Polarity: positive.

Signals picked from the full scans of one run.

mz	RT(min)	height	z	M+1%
566.892	17.39	3.5e1	-	-
520.481	17.39	2.7e1	-	-
668.621	17.39	2.5e1	-	-
714.686	17.39	2.2e1	-	-
712.689	17.39	2.2e1	-	-
427.307	17.39	2.2e1	-	-
802.804	17.39	2.1e1	-	-
587.527	17.39	2.1e1	-	-
186.148	17.39	1.6e1	-	-
698.226	17.39	3.9e1	-	-
692.718	17.39	3.9e1	-	-
633.612	17.39	3.7e1	-	-
537.915	17.39	2.6e1	-	-
525.511	17.39	2.5e1	-	-
653.685	17.39	2.3e1	-	-
365.886	17.39	1.8e1	-	-
717.700	17.39	1.7e1	-	-
877.850	17.39	1.6e1	-	-
391.289	17.39	1.4e1	-	-
540.554	17.40	4.7e1	-	-
567.573	17.40	3.6e1	-	-
581.591	17.40	3.5e1	-	-
526.526	17.40	3.1e1	-	-
487.368	17.40	3.0e1	-	-
699.220	17.40	2.8e1	-	-
571.593	17.40	1.8e1	-	-
569.462	17.40	1.0e1	-	-
623.628	17.41	4.9e1	-	-
684.207	17.41	4.3e1	-	-
522.500	17.41	3.8e1	-	-
605.580	17.41	3.5e1	-	-
700.232	17.41	2.6e1	-	-
498.504	17.41	2.5e1	-	-
719.725	17.41	1.9e1	-	-
331.210	17.41	1.7e1	-	-
712.241	17.41	1.5e1	-	-
619.445	17.41	1.4e1	-	-
362.931	17.42	5.0e1	-	-
421.327	17.42	4.9e1	-	-
614.562	17.42	4.1e1	-	-
698.216	17.42	3.7e1	-	-
534.501	17.42	3.7e1	-	-
605.893	17.42	3.3e1	-	-
600.552	17.42	3.2e1	-	-
673.890	17.42	3.0e1	-	-
512.515	17.42	3.0e1	-	-
612.639	17.42	2.8e1	-	-
689.156	17.42	2.1e1	-	-
703.690	17.42	1.8e1	-	-
733.721	17.42	1.3e1	-	-
630.598	17.43	5.1e1	-	-
568.572	17.43	5.0e1	-	-
685.208	17.43	3.2e1	1	57
651.665	17.43	2.7e1	-	-
555.568	17.43	2.6e1	-	-
575.528	17.43	2.5e1	-	-
433.331	17.43	2.0e1	-	-
679.703	17.43	1.9e1	-	-
462.852	17.43	1.5e1	-	-
637.826	17.43	1.4e1	-	-
652.665	17.44	4.6e1	-	-
510.498	17.44	3.5e1	-	-
498.910	17.44	3.2e1	-	-
520.488	17.44	2.8e1	-	-
870.782	17.44	2.3e1	-	-
528.555	17.44	2.2e1	-	-
518.475	17.44	1.6e1	-	-
555.448	17.44	1.5e1	-	-
149.934	17.44	1.0e1	-	-
689.673	17.45	2.5e1	-	-
732.739	17.45	2.4e1	-	-
684.636	17.45	2.3e1	-	-
1023.668	17.45	2.1e1	-	-
136.023	17.45	1.2e1	-	-
676.684	17.45	5.1e1	-	-
413.278	17.45	4.8e1	-	-
574.532	17.45	3.9e1	-	-
455.310	17.45	3.9e1	-	-
704.697	17.45	3.8e1	-	-
595.606	17.45	3.7e1	-	-
521.481	17.45	1.7e1	-	-
685.652	17.45	1.3e1	-	-
607.593	17.46	4.8e1	-	-
631.591	17.46	3.3e1	-	-
399.305	17.46	3.1e1	-	-
565.550	17.46	3.1e1	-	-
734.787	17.46	2.9e1	-	-
597.616	17.46	2.9e1	-	-
691.678	17.46	2.2e1	-	-
186.153	17.46	2.1e1	-	-
660.647	17.47	4.9e1	-	-
678.690	17.47	4.0e1	-	-
522.493	17.47	3.7e1	-	-
692.700	17.47	3.6e1	-	-
581.582	17.47	3.5e1	-	-
572.512	17.47	2.7e1	-	-
687.645	17.47	2.4e1	-	-
530.838	17.47	2.0e1	-	-
506.467	17.47	2.0e1	-	-
471.322	17.47	2.0e1	-	-
714.674	17.47	1.8e1	-	-
1221.776	17.47	1.2e1	-	-
624.423	17.47	1.1e1	-	-
385.288	17.47	1.1e1	-	-
563.531	17.48	3.8e1	-	-
611.639	17.48	2.6e1	-	-
542.562	17.48	2.5e1	-	-
587.527	17.48	2.2e1	-	-
677.666	17.48	1.8e1	-	-
559.505	17.48	1.6e1	-	-
124.089	17.48	1.4e1	-	-
173.081	17.48	1.2e1	-	-
686.663	17.49	4.1e1	-	-
304.974	17.49	3.7e1	-	-
512.524	17.49	2.8e1	-	-
197.981	17.49	2.2e1	-	-
712.891	17.49	1.7e1	-	-
527.539	17.49	1.6e1	-	-
530.470	17.49	1.5e1	-	-
501.857	17.49	1.1e1	-	-
601.535	17.50	3.0e1	-	-
508.487	17.50	2.8e1	-	-
523.503	17.50	2.4e1	-	-
498.497	17.50	2.2e1	-	-
693.690	17.50	2.1e1	-	-
569.459	17.50	1.0e1	-	-
294.940	17.50	1.0e1	-	-
600.554	17.50	3.2e1	-	-
700.664	17.50	3.1e1	-	-
577.549	17.50	3.0e1	-	-
625.650	17.50	2.7e1	-	-
537.518	17.50	2.4e1	-	-
634.887	17.50	2.4e1	-	-
718.724	17.50	2.3e1	-	-
714.695	17.50	2.3e1	-	-
685.440	17.50	1.7e1	-	-
902.725	17.50	1.5e1	-	-
528.539	17.50	1.2e1	-	-
674.657	17.51	4.9e1	-	-
538.525	17.51	4.4e1	-	-
644.610	17.51	4.3e1	-	-
229.142	17.51	3.9e1	-	-
338.345	17.51	3.5e1	-	-
215.127	17.51	3.4e1	-	-
560.506	17.51	3.4e1	-	-
656.613	17.51	3.1e1	-	-
553.556	17.51	2.7e1	-	-
716.704	17.51	2.7e1	-	-
706.721	17.51	2.6e1	-	-
482.464	17.51	2.3e1	-	-
673.892	17.51	2.2e1	-	-
615.564	17.51	2.2e1	-	-
703.675	17.51	2.1e1	-	-
588.547	17.52	5.0e1	-	-
602.560	17.52	4.7e1	-	-
672.639	17.52	3.6e1	1	64
663.671	17.52	3.4e1	-	-
575.529	17.52	3.0e1	-	-
544.477	17.52	1.5e1	-	-
365.887	17.52	1.2e1	-	-
595.591	17.53	4.3e1	-	-
541.553	17.53	2.1e1	-	-
514.532	17.53	1.5e1	-	-
593.589	17.54	4.5e1	-	-
512.510	17.54	3.8e1	-	-
551.527	17.54	3.7e1	-	-
675.656	17.54	2.2e1	-	-
611.520	17.54	1.3e1	-	-
536.519	17.55	4.1e1	-	-
647.639	17.55	3.6e1	-	-
623.629	17.55	3.0e1	-	-
731.736	17.55	1.5e1	-	-
597.502	17.55	1.3e1	-	-
579.563	17.55	3.6e1	-	-
690.691	17.55	3.3e1	-	-
665.691	17.55	3.0e1	-	-
677.683	17.55	2.7e1	-	-
598.625	17.55	2.7e1	-	-
546.502	17.55	2.7e1	-	-
716.716	17.55	2.2e1	-	-
573.509	17.55	2.2e1	-	-
659.640	17.55	1.9e1	-	-
507.463	17.55	1.1e1	-	-
500.524	17.55	1.1e1	-	-
588.557	17.56	4.7e1	-	-
621.608	17.56	3.9e1	-	-
522.503	17.56	3.3e1	-	-
666.679	17.56	3.0e1	-	-
556.582	17.56	2.3e1	-	-
535.496	17.56	2.0e1	-	-
645.620	17.56	2.0e1	-	-
598.838	17.56	1.3e1	-	-
539.535	17.57	2.7e1	-	-
611.628	17.57	2.6e1	1	63
614.570	17.57	2.4e1	-	-
587.521	17.57	1.9e1	-	-
627.551	17.57	1.9e1	-	-
540.547	17.58	4.5e1	-	-
609.620	17.58	3.4e1	-	-
661.644	17.58	3.0e1	-	-
628.573	17.58	2.6e1	-	-
589.549	17.58	2.5e1	-	-
508.484	17.58	2.5e1	-	-
545.474	17.58	2.0e1	-	-
112.087	17.58	1.8e1	-	-
427.301	17.58	1.8e1	-	-
257.133	17.58	1.6e1	-	-
129.989	17.59	4.9e1	-	-
569.583	17.59	1.8e1	-	-
511.491	17.59	1.1e1	-	-
633.605	17.60	3.4e1	-	-
526.537	17.60	3.3e1	-	-
186.147	17.60	2.8e1	-	-
326.876	17.60	2.6e1	-	-
704.706	17.60	2.5e1	-	-
145.988	17.60	1.8e1	-	-
653.686	17.60	1.7e1	-	-
102.128	17.61	4.7e1	-	-
611.643	17.61	2.8e1	-	-
689.686	17.61	2.3e1	-	-
359.239	17.61	1.2e1	-	-
304.974	17.61	2.3e1	-	-
559.492	17.61	1.8e1	-	-
722.411	17.61	1.7e1	-	-
562.529	17.62	3.9e1	-	-
229.145	17.62	3.6e1	-	-
544.488	17.62	1.8e1	-	-
442.297	17.62	1.7e1	-	-
105.954	17.63	3.2e1	-	-
579.556	17.63	2.9e1	-	-
534.505	17.63	2.2e1	-	-
530.840	17.64	4.4e1	-	-
841.795	17.64	2.6e1	-	-
1242.666	17.64	2.3e1	-	-
431.934	17.64	1.8e1	-	-
499.909	17.64	1.5e1	-	-
413.269	17.65	4.1e1	-	-
1006.748	17.65	4.1e1	-	-
1074.728	17.65	3.9e1	-	-
690.677	17.65	3.5e1	-	-
677.686	17.65	2.8e1	-	-
645.611	17.65	2.7e1	-	-
587.528	17.65	2.6e1	-	-
442.303	17.65	2.0e1	-	-
766.748	17.65	1.8e1	-	-
1346.708	17.66	2.7e1	-	-
561.510	17.66	2.7e1	-	-
326.883	17.66	2.6e1	-	-
635.880	17.66	2.2e1	-	-
520.495	17.66	1.6e1	-	-
673.645	17.66	1.6e1	-	-
447.905	17.66	1.6e1	-	-
558.497	17.66	1.6e1	-	-
1022.665	17.66	4.7e1	-	-
635.633	17.66	4.0e1	-	-
498.501	17.66	2.3e1	-	-
1249.737	17.66	2.1e1	-	-
1317.713	17.66	1.9e1	-	-
1482.666	17.66	1.9e1	-	-
954.758	17.66	1.4e1	-	-
1142.733	17.67	3.5e1	1	45
1222.763	17.67	3.3e1	-	-
653.662	17.67	2.5e1	-	-
637.653	17.67	2.5e1	-	-
975.805	17.67	2.3e1	-	-
694.715	17.67	2.0e1	-	-
598.819	17.67	1.9e1	-	-
880.813	17.67	1.7e1	-	-
1106.666	17.67	1.4e1	-	-
909.784	17.68	2.5e1	-	-
1211.745	17.68	2.2e1	-	-
1278.704	17.69	3.6e1	-	-
647.628	17.69	2.8e1	-	-
651.655	17.69	2.5e1	-	-
547.498	17.69	2.2e1	-	-
1052.824	17.69	1.8e1	-	-
674.663	17.70	4.2e1	-	-
1013.836	17.70	4.1e1	-	-
659.623	17.70	2.7e1	-	-
716.704	17.70	2.2e1	-	-
818.783	17.70	1.8e1	-	-
532.488	17.70	1.4e1	-	-
870.777	17.71	5.1e1	-	-
1149.796	17.71	3.7e1	-	-
242.926	17.71	2.8e1	-	-
524.514	17.71	2.4e1	-	-
977.777	17.71	2.4e1	-	-
514.879	17.71	2.0e1	-	-
615.563	17.71	1.9e1	-	-
940.801	17.71	1.7e1	-	-
1353.731	17.71	1.7e1	-	-
848.856	17.71	1.7e1	-	-
840.848	17.71	1.4e1	-	-
1126.758	17.71	1.2e1	-	-
672.648	17.72	3.3e1	-	-
1045.774	17.72	2.9e1	-	-
294.939	17.72	2.8e1	-	-
512.520	17.72	2.6e1	-	-
525.505	17.72	1.9e1	-	-
1586.729	17.72	1.7e1	-	-
604.864	17.72	1.6e1	-	-
923.019	17.72	1.3e1	-	-
1006.759	17.72	3.9e1	-	-
1074.750	17.72	3.6e1	-	-
642.597	17.72	3.0e1	-	-
508.486	17.72	2.3e1	-	-
446.891	17.72	2.2e1	-	-
975.787	17.72	2.0e1	-	-
644.616	17.73	4.2e1	-	-
1081.818	17.73	4.1e1	-	-
675.652	17.73	2.3e1	-	-
601.547	17.73	1.9e1	-	-
587.513	17.73	1.9e1	-	-
1013.820	17.74	4.9e1	-	-
1221.751	17.74	4.5e1	-	-
688.668	17.74	3.7e1	-	-
548.521	17.74	3.6e1	-	-
864.779	17.74	1.8e1	-	-
508.930	17.74	1.7e1	-	-
787.820	17.74	1.5e1	-	-
602.563	17.75	4.8e1	-	-
591.558	17.75	3.6e1	-	-
680.698	17.75	2.9e1	-	-
215.127	17.75	2.7e1	-	-
431.911	17.75	2.6e1	-	-
539.537	17.75	2.2e1	-	-
629.579	17.75	2.2e1	-	-
644.914	17.75	2.0e1	-	-
691.699	17.75	1.8e1	-	-
679.680	17.75	1.8e1	-	-
1230.727	17.75	1.5e1	-	-
440.943	17.75	1.1e1	-	-
562.537	17.76	4.0e1	-	-
273.167	17.76	3.9e1	-	-
554.561	17.76	3.7e1	-	-
589.545	17.76	2.9e1	-	-
635.872	17.76	2.7e1	-	-
588.550	17.77	4.6e1	-	-
579.559	17.77	4.3e1	-	-
652.663	17.77	3.8e1	-	-
619.597	17.77	3.0e1	-	-
537.513	17.77	2.5e1	-	-
954.760	17.77	2.5e1	-	-
547.492	17.77	2.3e1	-	-
542.571	17.77	2.0e1	-	-
227.958	17.77	1.9e1	-	-
1000.769	17.77	1.3e1	-	-
676.669	17.77	4.8e1	-	-
642.585	17.77	4.0e1	-	-
536.519	17.77	3.9e1	-	-
567.560	17.77	3.5e1	-	-
522.502	17.77	3.0e1	-	-
546.507	17.77	3.0e1	-	-
672.629	17.77	2.9e1	-	-
575.533	17.77	2.9e1	-	-
229.144	17.77	2.5e1	-	-
572.517	17.77	2.3e1	-	-
623.450	17.77	2.1e1	-	-
710.647	17.77	2.0e1	-	-
724.673	17.77	1.8e1	-	-
635.628	17.78	4.2e1	-	-
692.702	17.78	3.6e1	-	-
750.767	17.78	2.2e1	-	-
638.655	17.79	4.6e1	-	-
616.581	17.80	3.9e1	-	-
663.643	17.80	2.6e1	-	-
678.688	17.81	4.8e1	-	-
375.792	17.82	4.7e1	-	-
100.959	17.82	4.0e1	-	-
285.907	17.82	3.1e1	-	-
656.627	17.82	3.1e1	-	-
101.009	17.82	2.7e1	-	-
506.738	17.83	2.9e1	-	-
124.960	17.83	3.0e1	-	-
592.660	17.83	2.7e1	-	-
195.995	17.83	2.0e1	-	-
283.911	17.84	3.0e1	-	-
516.737	17.85	3.0e1	-	-
125.963	17.85	3.0e1	-	-
520.722	17.86	3.0e1	-	-
129.956	17.87	1.6e1	-	-
458.745	17.88	4.2e1	-	-
171.993	17.88	4.0e1	-	-
212.881	17.88	2.5e1	-	-
530.660	17.88	1.4e1	-	-
747.541	17.88	9.8e0	-	-
413.732	17.88	4.6e1	-	-
314.817	17.88	3.5e1	-	-
217.864	17.88	3.2e1	-	-
139.469	17.88	1.8e1	-	-
230.892	17.88	1.3e1	-	-
514.674	17.88	1.2e1	-	-
370.837	17.89	5.1e1	-	-
174.958	17.89	3.3e1	-	-
244.884	17.89	2.5e1	-	-
255.915	17.89	2.3e1	-	-
351.838	17.89	1.6e1	-	-
172.961	17.90	4.9e1	-	-
204.974	17.90	1.0e1	-	-
153.980	17.91	3.7e1	-	-
